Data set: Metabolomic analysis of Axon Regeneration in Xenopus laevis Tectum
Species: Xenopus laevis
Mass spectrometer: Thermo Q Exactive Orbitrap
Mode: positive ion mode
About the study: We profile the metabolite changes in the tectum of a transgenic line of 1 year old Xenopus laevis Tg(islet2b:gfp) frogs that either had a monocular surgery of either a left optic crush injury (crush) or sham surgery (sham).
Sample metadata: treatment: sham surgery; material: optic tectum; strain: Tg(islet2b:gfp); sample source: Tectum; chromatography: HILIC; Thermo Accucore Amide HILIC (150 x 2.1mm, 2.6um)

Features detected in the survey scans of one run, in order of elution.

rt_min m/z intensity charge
4.36 74.061 2.8e5 -
4.36 87.056 2.3e5 -
4.36 70.066 1.0e5 -
4.36 90.055 9.1e4 -
4.37 122.096 4.4e5 -
4.37 136.112 2.4e5 -
4.37 104.071 1.8e5 -
4.37 114.091 1.1e5 -
4.37 112.076 1.0e5 -
4.37 146.081 8.4e4 -
4.37 116.071 8.3e4 -
4.39 163.122 6.8e4 -
4.41 224.175 1.3e5 -
4.41 206.077 9.9e4 -
4.41 441.331 8.0e4 -
4.41 599.546 7.3e4 -
4.43 337.145 9.5e5 -
4.43 521.334 3.1e5 1
4.43 485.357 2.6e5 1
4.43 278.066 2.3e5 2
4.43 168.126 2.0e5 -
4.43 109.076 1.5e5 -
4.43 236.129 1.4e5 -
4.43 254.140 1.0e5 -
4.43 171.112 1.0e5 -
4.43 246.169 9.3e4 -
4.43 135.091 7.4e4 -
4.43 221.169 7.2e4 -
4.43 170.123 6.8e4 -
4.44 165.050 1.0e5 -
4.44 808.583 8.9e4 -
4.44 114.103 6.5e4 -
4.44 326.073 6.4e4 -
4.46 196.003 7.1e5 1
4.46 117.113 3.8e5 -
4.46 139.086 2.1e5 -
4.46 210.129 1.8e5 -
4.46 225.071 1.6e5 -
4.46 256.024 9.1e4 -
4.46 585.373 7.0e4 -
